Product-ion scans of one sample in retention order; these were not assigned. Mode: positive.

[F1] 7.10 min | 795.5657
795.5657 100

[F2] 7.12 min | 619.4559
540.0214 1
619.4560 100

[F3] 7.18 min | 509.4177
71.0869 13
85.1026 25
87.0441 4
89.0610 85
90.0643 5
99.1186 4
117.0926 3
127.1503 6
133.0881 100
134.0911 8
177.1157 36
195.1247 4
239.1547 7
274.1852 6
283.1800 4
296.1985 4
327.2090 7
340.2258 6
340.7290 3
507.3402 13

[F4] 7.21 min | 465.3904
69.0711 3
71.0863 9
83.0852 3
85.1026 23
89.0611 100
99.1186 3
111.1201 6
113.1352 9
127.1508 5
133.0878 91
134.0912 10
165.0937 6
177.1153 32
195.1248 7
204.9933 8
239.1541 4
274.1820 4
283.1809 10
296.1986 7
296.7003 3
333.2020 4
399.3184 3
463.3134 9

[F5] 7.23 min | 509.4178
71.0873 12
85.1023 20
89.0611 90
90.0641 7
99.1193 3
113.1346 7
117.0928 6
127.1505 3
133.0882 100
134.0920 8
177.1158 39
178.1180 5
221.1416 5
274.1837 4
283.1829 8
296.1949 4
327.2101 9
340.2263 3
443.3452 3
507.3396 5

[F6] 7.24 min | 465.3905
71.0868 15
85.1021 20
87.0455 5
89.0606 100
97.1035 4
99.1191 4
113.1346 4
125.1333 3
127.1508 4
133.0881 100
134.0921 7
165.0949 5
177.1156 38
183.2151 3
195.1269 7
204.9951 4
239.1547 9
274.1847 5
283.1816 17
284.1851 4
294.3216 3
296.1996 9
296.7025 3
318.2149 9
463.3127 3
465.3888 3

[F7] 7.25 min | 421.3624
71.0868 22
83.0874 7
85.1034 29
89.0608 100
90.0629 4
99.1175 3
107.0718 3
113.1350 3
133.0881 97
134.0927 8
139.0536 3
151.0982 9
177.1143 20
195.1259 9
233.0742 6
239.1546 19
240.1604 4
251.0889 4
252.1753 5
274.1817 7
335.2007 7
337.2122 4
353.2074 6
355.2238 12
355.2951 4
371.2211 3
373.2378 5
387.2244 4
387.2565 5

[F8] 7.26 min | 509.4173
71.0862 13
83.0869 7
85.1022 26
87.0453 4
89.0610 96
90.0647 5
99.1189 4
111.1189 3
113.1347 9
127.1510 5
133.0886 100
134.0907 6
177.1154 33
178.1171 4
183.2135 5
221.1442 5
239.1535 5
327.2134 6
460.3154 3
507.3420 7

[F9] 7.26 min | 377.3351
71.0873 19
85.1025 38
89.0611 100
90.0648 8
95.0859 3
99.1188 8
105.0333 5
111.1204 5
113.1318 5
125.1339 4
133.0880 78
134.0917 5
151.0984 10
177.1151 12
195.1274 40
311.2670 4
337.2096 4
355.2237 4
377.3346 4

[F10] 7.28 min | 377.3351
71.0865 15
83.0858 5
85.1031 26
89.0611 100
97.1026 5
111.1195 4
133.0877 57
151.1005 12
177.1158 9
189.0478 4
193.0655 3
195.1270 32
196.1280 6
207.0613 3
355.2169 4

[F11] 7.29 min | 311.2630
95.0488 3
95.0878 4
105.0348 12
149.0627 26
311.2621 100

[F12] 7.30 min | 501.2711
158.9841 4
215.0494 22
216.0527 1
233.0639 2
269.0570 1
271.0759 2
287.0773 1
289.0896 1
297.0547 2
315.0667 1
327.1406 4
328.1459 1
343.1383 5
344.1438 1
345.1524 6
371.1320 15
372.1337 3
389.1434 3
390.1458 1
399.2001 10
400.2019 2
401.2141 6
402.2198 1
427.1960 9
428.1999 2
443.3482 3
445.2068 26
446.2114 5
447.2138 1
459.3096 1
498.3348 1
499.3144 1
499.3721 6
501.2707 100

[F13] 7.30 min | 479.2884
137.0025 47
147.0231 5
173.0031 5
191.0141 17
193.0660 4
200.9988 11
219.0100 100
220.0136 9
237.0207 8
275.0724 6
293.0852 8
349.1476 6
477.3308 8

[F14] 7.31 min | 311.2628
105.0354 11
149.0626 24
161.0992 7
177.1309 19
189.0466 4
207.0579 5
275.0952 5
311.2623 100

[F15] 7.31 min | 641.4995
89.0610 10
133.0886 13
177.1161 6
325.2060 100
326.2101 18
337.1122 69
338.1142 13
575.4232 5

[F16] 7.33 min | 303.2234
71.0139 32
89.0245 100
90.0285 4
99.0094 6
145.0880 15

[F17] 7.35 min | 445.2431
159.0208 6
177.0318 4
179.0713 33
180.0746 3
231.0434 3
259.0397 30
277.0507 4
287.1077 8
315.1038 36
316.1072 5
333.1148 19
343.1718 10
345.1869 4
371.1675 7
389.1788 45
390.1821 9
443.3448 98
445.2426 100

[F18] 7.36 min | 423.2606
134.9864 20
152.9976 22
162.9821 35
180.9930 100
181.9965 5
199.0042 5
237.0568 4

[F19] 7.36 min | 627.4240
89.0611 4
117.0548 4
133.0866 8
177.1144 6
251.0749 7
325.2059 100
326.2104 16
413.2771 7
542.0266 3
624.0446 26
625.0475 4
625.3718 3
625.4323 4

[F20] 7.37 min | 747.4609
315.1044 4
389.1794 8
445.2431 100
446.2465 27
447.2487 5

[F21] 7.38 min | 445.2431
159.0211 5
177.0320 3
179.0713 24
259.0394 20
277.0503 3
287.1080 6
315.1034 24
316.1073 3
333.1147 14
343.1725 6
371.1678 5
389.1787 27
390.1823 5
443.3446 100
445.2426 58

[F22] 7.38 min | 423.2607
134.9865 23
152.9974 27
162.9820 39
180.9929 100
181.9963 4
199.0043 5
237.0568 4

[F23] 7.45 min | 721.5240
721.5239 100

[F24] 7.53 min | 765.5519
337.1124 1
369.3092 1
451.2766 25
452.2798 8
453.2758 1
762.5771 2
763.4697 1
763.5496 1
765.5495 100

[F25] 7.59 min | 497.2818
169.0493 1
267.1682 1
285.1806 1
293.1425 2
295.1560 1
303.1884 1
321.1382 1
367.1445 3
367.2180 2
368.1436 1
368.2174 1
385.1531 2
395.2114 3
396.2156 1
423.2086 2
441.2177 15
442.2207 3
443.2211 1
497.2823 100

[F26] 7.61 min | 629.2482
89.0613 2
163.0780 2
189.0166 1
243.1032 1
261.1146 31
262.1176 4
263.1180 1
287.0984 2
325.2030 2
337.1117 2
409.1326 26
410.1389 7
507.2087 15
508.2106 3
626.0197 2
626.3491 2
626.6874 1
627.0219 1
627.3528 1
627.4315 2
629.2485 100

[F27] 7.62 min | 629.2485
189.0185 3
261.1140 31
262.1174 6
287.0925 4
337.1065 1
385.1684 2
409.1325 30
410.1369 5
411.1389 1
449.1727 2
507.2080 14
508.2109 3
626.3467 3
626.6909 1
627.4368 1
629.2479 100

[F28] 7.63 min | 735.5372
615.4351 1
616.4421 1
689.3505 1
732.4958 1
733.4935 2
733.9546 1
735.5372 100

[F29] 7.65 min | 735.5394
435.2985 1
449.2542 1
732.5005 1
733.4135 1
733.5139 2
733.9718 1
735.5381 100

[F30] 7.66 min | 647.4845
337.1096 12
338.1193 1
527.4113 1
644.4029 1
644.4648 1
645.4660 2
647.4838 100

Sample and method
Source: Homo sapiens
Acquired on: maXis
Study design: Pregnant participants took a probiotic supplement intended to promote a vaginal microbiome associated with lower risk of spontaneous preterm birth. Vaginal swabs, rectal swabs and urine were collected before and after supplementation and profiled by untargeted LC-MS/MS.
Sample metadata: clinical group: pregnant; treatment: before probiotic supplement; material: rectal swab; method: C18 RP-UHPLC, positive, Bruker maXis Impact
Study: Seed - Probiotic Supplement During Pregnancy
MassIVE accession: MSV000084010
